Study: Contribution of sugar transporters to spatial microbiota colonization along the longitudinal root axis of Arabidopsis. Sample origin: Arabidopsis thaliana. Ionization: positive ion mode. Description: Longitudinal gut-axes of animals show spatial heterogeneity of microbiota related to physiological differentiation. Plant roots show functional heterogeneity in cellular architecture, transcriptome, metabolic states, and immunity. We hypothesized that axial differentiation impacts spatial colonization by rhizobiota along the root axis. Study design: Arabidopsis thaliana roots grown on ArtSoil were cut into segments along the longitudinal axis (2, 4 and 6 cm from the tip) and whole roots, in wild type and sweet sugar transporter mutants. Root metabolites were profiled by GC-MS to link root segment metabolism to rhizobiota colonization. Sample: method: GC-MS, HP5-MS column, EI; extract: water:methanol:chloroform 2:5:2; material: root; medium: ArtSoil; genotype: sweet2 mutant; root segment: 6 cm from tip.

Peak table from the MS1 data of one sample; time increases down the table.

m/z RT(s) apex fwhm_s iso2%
288.1 872 5.2e3 2 -
330.1 872 4.8e3 2 -
158.0 872 3.1e3 4 -
87.0 872 2.6e3 3 -
270.1 872 2.2e3 2 -
304.0 872 2.1e3 2 -
390.1 872 1.7e3 2 -
231.1 872 1.5e4 2 18
291.1 872 1.4e4 2 -
175.1 872 8.7e3 2 -
262.1 872 8.4e3 2 -
256.1 872 8.1e3 2 -
163.0 872 7.9e3 2 13
203.1 872 7.5e3 2 -
84.0 872 6.9e3 2 -
143.0 872 6.9e3 2 -
101.0 872 6.5e3 3 -
174.0 872 6.5e3 3 -
230.1 872 6.3e3 2 -
114.0 872 6.0e3 2 -
276.1 872 5.8e3 2 -
318.1 872 5.1e3 2 -
235.1 872 4.8e3 2 15
214.0 872 4.5e3 2 -
319.1 872 4.5e3 2 -
302.1 872 4.5e3 2 -
332.1 872 4.4e3 2 -
116.0 872 4.3e3 3 -
188.0 872 4.2e3 2 -
115.0 872 3.8e3 2 -
337.1 872 3.5e3 2 -
242.0 872 3.4e3 2 -
260.1 872 3.2e3 2 -
113.0 872 3.2e3 3 -
257.1 872 3.0e3 2 -
159.0 872 2.9e3 3 -
150.0 872 2.8e3 3 -
186.0 872 2.3e3 2 -
144.0 872 2.1e3 2 -
289.1 872 2.0e3 2 -
176.0 872 2.0e3 4 -
569.3 872 1.9e3 2 -
351.1 872 1.9e3 2 -
198.0 872 1.8e3 2 -
248.1 872 1.6e3 1 -
151.0 872 1.6e3 3 -
202.1 872 1.2e4 2 -
190.1 872 1.1e4 2 -
334.1 872 9.1e3 2 -
221.1 872 8.7e3 2 13
216.1 872 8.6e3 2 -
336.1 872 7.6e3 2 -
130.0 872 7.2e3 3 -
333.1 872 5.8e3 2 -
177.0 872 5.8e3 2 -
305.1 872 5.6e3 2 -
145.0 872 5.2e3 2 -
142.0 872 4.5e3 2 -
350.1 872 4.4e3 2 -
229.1 872 3.3e3 2 -
303.1 872 3.2e3 2 -
293.1 872 2.7e3 2 -
376.2 872 2.7e3 2 -
215.0 872 2.6e3 3 -
554.3 872 2.6e3 2 -
161.0 872 2.5e3 2 -
128.0 872 2.5e3 3 -
464.2 872 2.3e3 1 -
393.1 872 2.2e3 2 25
300.1 872 2.1e3 2 -
200.0 872 2.1e3 2 -
82.0 872 1.8e3 2 -
466.2 872 1.7e3 2 18
320.1 872 2.3e3 2 -
240.0 872 1.9e3 2 -
228.0 874 2.6e3 4 -
375.1 875 3.1e3 2 -
247.1 875 1.5e4 2 10
305.1 875 1.4e4 2 -
361.1 875 3.2e3 2 21
169.0 875 2.0e3 3 -
157.0 875 1.3e4 3 -
220.1 875 7.7e3 3 -
159.0 875 6.9e3 2 -
345.1 875 3.4e3 2 -
233.0 875 2.8e3 3 -
271.0 875 2.7e3 2 -
348.1 875 1.6e3 2 -
346.1 875 1.5e3 2 -
435.2 876 3.9e3 2 22
301.0 876 2.5e3 2 -
406.1 876 1.9e3 2 -
330.1 876 1.4e4 2 -
130.0 876 1.4e4 2 -
101.0 876 1.0e4 2 -
116.0 876 9.0e3 2 -
99.0 876 8.3e3 2 -
143.0 876 7.2e3 3 -
259.1 876 6.4e3 2 -
158.0 876 6.1e3 2 -
